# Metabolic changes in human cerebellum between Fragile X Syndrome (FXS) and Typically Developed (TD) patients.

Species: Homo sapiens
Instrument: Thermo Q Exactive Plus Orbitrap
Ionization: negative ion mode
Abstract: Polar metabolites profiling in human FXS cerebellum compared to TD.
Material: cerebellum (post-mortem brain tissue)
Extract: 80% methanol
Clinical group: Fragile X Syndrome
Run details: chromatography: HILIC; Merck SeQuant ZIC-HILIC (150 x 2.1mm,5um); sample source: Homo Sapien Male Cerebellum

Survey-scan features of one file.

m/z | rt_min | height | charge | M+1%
133.040 | 11.98 | 2.0e4 | - | -
150.066 | 12.00 | 4.9e4 | - | -
200.173 | 12.00 | 2.4e4 | - | -
129.018 | 12.00 | 1.8e4 | - | -
131.035 | 12.03 | 6.6e4 | - | -
116.923 | 12.03 | 3.0e4 | - | -
182.864 | 12.03 | 2.8e4 | - | -
146.035 | 12.03 | 2.4e4 | - | -
114.950 | 12.03 | 2.3e4 | - | -
172.894 | 12.03 | 2.3e4 | - | -
182.874 | 12.03 | 2.1e4 | - | -
119.024 | 12.03 | 2.0e4 | - | -
135.055 | 12.03 | 1.9e4 | - | -
183.138 | 12.03 | 1.9e4 | - | -
118.008 | 12.03 | 1.8e4 | - | -
100.984 | 12.05 | 1.7e5 | - | -
183.102 | 12.05 | 2.2e4 | - | -
74.989 | 12.05 | 1.9e4 | - | -
161.893 | 12.07 | 7.0e4 | - | -
111.055 | 12.07 | 2.2e4 | - | -
123.019 | 12.07 | 2.1e4 | - | -
136.051 | 12.10 | 8.8e4 | - | -
164.046 | 12.10 | 3.3e4 | - | -
192.854 | 12.10 | 2.7e4 | - | -
131.035 | 12.12 | 6.6e4 | - | -
174.915 | 12.12 | 2.6e4 | - | -
122.032 | 12.12 | 2.5e4 | - | -
137.940 | 12.12 | 2.1e4 | - | -
172.105 | 12.12 | 2.1e4 | - | -
248.973 | 12.15 | 2.0e4 | - | -
158.892 | 12.17 | 6.2e4 | - | -
126.055 | 12.17 | 2.5e4 | - | -
210.892 | 12.17 | 2.1e4 | - | -
127.039 | 12.20 | 2.1e4 | - | -
218.864 | 12.20 | 1.8e4 | - | -
94.925 | 12.22 | 3.7e4 | - | -
99.007 | 12.22 | 2.2e4 | - | -
110.999 | 12.22 | 2.2e4 | - | -
201.113 | 12.22 | 1.8e4 | - | -
122.035 | 12.24 | 7.7e4 | - | -
121.051 | 12.24 | 6.2e4 | - | -
130.040 | 12.24 | 6.1e4 | - | -
131.035 | 12.24 | 5.2e4 | - | -
138.066 | 12.24 | 2.9e4 | - | -
214.072 | 12.24 | 2.3e4 | - | -
150.030 | 12.24 | 2.0e4 | - | -
207.139 | 12.24 | 1.8e4 | - | -
132.056 | 12.27 | 1.7e5 | - | -
129.055 | 12.27 | 1.5e5 | - | -
175.062 | 12.27 | 5.8e4 | - | -
162.066 | 12.27 | 4.9e4 | - | -
107.024 | 12.27 | 4.6e4 | - | -
124.050 | 12.27 | 4.6e4 | - | -
110.035 | 12.27 | 4.0e4 | - | -
177.077 | 12.27 | 3.7e4 | - | -
198.078 | 12.27 | 3.5e4 | - | -
187.062 | 12.27 | 3.3e4 | - | -
152.046 | 12.27 | 3.1e4 | - | -
125.035 | 12.27 | 3.0e4 | - | -
182.931 | 12.27 | 3.0e4 | - | -
134.071 | 12.27 | 3.0e4 | - | -
111.055 | 12.27 | 2.5e4 | - | -
93.008 | 12.27 | 2.4e4 | - | -
174.078 | 12.27 | 1.8e4 | - | -
151.039 | 12.29 | 2.7e4 | - | -
220.179 | 12.29 | 2.7e4 | - | -
174.067 | 12.29 | 1.8e4 | - | -
99.044 | 12.32 | 1.9e4 | - | -
92.928 | 12.34 | 1.9e5 | - | -
118.926 | 12.34 | 1.4e5 | - | -
116.931 | 12.34 | 3.0e4 | - | -
156.066 | 12.34 | 1.8e4 | - | -
260.849 | 12.36 | 1.9e4 | - | -
100.984 | 12.39 | 1.8e5 | - | -
115.039 | 12.39 | 1.6e5 | - | -
180.957 | 12.39 | 2.7e4 | - | -
105.045 | 12.41 | 7.1e4 | - | -
186.078 | 12.41 | 6.8e4 | - | -
133.051 | 12.41 | 6.5e4 | - | -
175.062 | 12.41 | 5.9e4 | - | -
149.046 | 12.41 | 4.7e4 | - | -
147.067 | 12.41 | 3.6e4 | - | -
201.077 | 12.41 | 3.1e4 | - | -
95.979 | 12.41 | 2.5e4 | - | -
184.967 | 12.41 | 2.4e4 | - | -
127.050 | 12.41 | 2.0e4 | - | -
82.960 | 12.44 | 2.2e4 | - | -
145.097 | 12.46 | 1.8e5 | 1 | 9
200.173 | 12.46 | 2.0e4 | - | -
101.060 | 12.49 | 1.4e5 | - | -
141.055 | 12.49 | 2.3e4 | - | -
133.065 | 12.49 | 2.1e4 | - | -
230.151 | 12.49 | 4.4e4 | - | -
97.028 | 12.51 | 3.2e4 | - | -
170.081 | 12.51 | 2.2e4 | - | -
74.989 | 12.51 | 1.9e4 | - | -
150.001 | 12.51 | 1.8e4 | - | -
129.055 | 12.53 | 1.3e5 | - | -
131.035 | 12.53 | 6.6e4 | - | -
107.024 | 12.53 | 5.3e4 | - | -
185.090 | 12.53 | 2.6e4 | - | -
263.019 | 12.56 | 2.3e4 | - | -
285.001 | 12.56 | 2.2e4 | - | -
183.102 | 12.56 | 2.1e4 | - | -
156.894 | 12.58 | 8.9e4 | - | -
160.948 | 12.58 | 4.0e4 | - | -
219.028 | 12.58 | 2.3e4 | - | -
136.051 | 12.61 | 1.4e5 | - | -
91.029 | 12.61 | 1.2e5 | - | -
122.035 | 12.61 | 1.2e5 | - | -
131.035 | 12.61 | 8.4e4 | - | -
160.051 | 12.61 | 4.7e4 | - | -
187.062 | 12.61 | 4.5e4 | - | -
144.056 | 12.61 | 4.3e4 | - | -
198.078 | 12.61 | 3.9e4 | - | -
93.008 | 12.61 | 3.5e4 | - | -
166.061 | 12.61 | 3.5e4 | - | -
161.082 | 12.61 | 2.2e4 | - | -
168.910 | 12.61 | 2.0e4 | - | -
137.023 | 12.61 | 2.0e4 | - | -
232.084 | 12.61 | 1.8e4 | - | -
94.037 | 12.63 | 8.1e4 | - | -
116.931 | 12.63 | 5.5e4 | - | -
155.070 | 12.63 | 2.7e4 | - | -
84.008 | 12.65 | 1.7e5 | - | -
152.071 | 12.65 | 2.4e4 | - | -
201.113 | 12.65 | 2.1e4 | - | -
200.173 | 12.65 | 1.9e4 | - | -
136.039 | 12.65 | 1.9e4 | - | -
116.933 | 12.68 | 2.4e4 | - | -
194.876 | 12.68 | 2.4e4 | - | -
164.863 | 12.73 | 4.4e4 | - | -
201.906 | 12.75 | 3.5e4 | - | -
161.082 | 12.75 | 2.8e4 | - | -
200.094 | 12.75 | 2.6e4 | - | -
172.142 | 12.75 | 2.4e4 | - | -
164.082 | 12.75 | 2.0e4 | - | -
131.035 | 12.78 | 8.9e4 | - | -
159.527 | 12.78 | 3.1e4 | - | -
170.996 | 12.78 | 2.7e4 | - | -
196.894 | 12.78 | 2.1e4 | - | -
118.040 | 12.80 | 7.7e4 | - | -
162.066 | 12.80 | 7.4e4 | - | -
136.918 | 12.80 | 4.6e4 | - | -
152.046 | 12.80 | 3.7e4 | - | -
139.050 | 12.80 | 3.7e4 | - | -
150.030 | 12.80 | 3.4e4 | - | -
191.057 | 12.80 | 3.2e4 | - | -
135.030 | 12.80 | 2.6e4 | - | -
179.056 | 12.80 | 2.1e4 | - | -
99.044 | 12.80 | 1.9e4 | - | -
92.928 | 12.82 | 1.9e5 | - | -
136.051 | 12.82 | 1.4e5 | - | -
302.052 | 12.82 | 9.2e4 | 1 | 17
342.044 | 12.82 | 5.9e4 | 1 | 11
110.024 | 12.82 | 3.0e4 | - | -
188.057 | 12.82 | 2.7e4 | - | -
184.062 | 12.82 | 2.5e4 | - | -
174.078 | 12.82 | 2.4e4 | - | -
193.072 | 12.82 | 2.1e4 | - | -
207.139 | 12.82 | 2.1e4 | - | -
364.027 | 12.82 | 1.8e4 | - | -
115.039 | 12.85 | 1.5e5 | - | -
101.060 | 12.85 | 1.4e5 | - | -
118.926 | 12.85 | 1.3e5 | - | -
172.062 | 12.85 | 4.6e4 | - | -
146.071 | 12.85 | 3.4e4 | - | -
97.028 | 12.85 | 3.3e4 | - | -
214.073 | 12.85 | 2.6e4 | - | -
110.043 | 12.85 | 2.2e4 | - | -
218.864 | 12.85 | 1.9e4 | - | -
85.998 | 12.85 | 1.8e4 | - | -
131.035 | 12.87 | 1.0e5 | - | -
177.077 | 12.87 | 5.8e4 | - | -
202.073 | 12.87 | 5.4e4 | - | -
160.051 | 12.87 | 4.4e4 | - | -
216.089 | 12.87 | 4.3e4 | - | -
190.073 | 12.87 | 4.0e4 | - | -
198.078 | 12.87 | 3.9e4 | - | -
166.061 | 12.87 | 3.6e4 | - | -
93.008 | 12.87 | 3.6e4 | - | -
146.035 | 12.87 | 3.3e4 | - | -
140.045 | 12.87 | 3.2e4 | - | -
119.024 | 12.87 | 2.9e4 | - | -
123.019 | 12.87 | 2.8e4 | - | -
151.050 | 12.87 | 2.8e4 | - | -
183.138 | 12.87 | 2.6e4 | - | -
174.066 | 12.87 | 2.5e4 | - | -
120.019 | 12.87 | 2.5e4 | - | -
160.062 | 12.87 | 2.3e4 | - | -
213.089 | 12.87 | 2.2e4 | - | -
191.093 | 12.87 | 2.1e4 | - | -
108.055 | 12.87 | 2.0e4 | - | -
173.046 | 12.90 | 3.7e4 | - | -
210.078 | 12.90 | 2.2e4 | - | -
213.149 | 12.92 | 3.4e4 | - | -
235.079 | 12.97 | 5.1e4 | - | -
211.060 | 12.97 | 3.1e4 | - | -
313.007 | 12.97 | 2.9e4 | - | -
196.903 | 12.97 | 2.6e4 | - | -
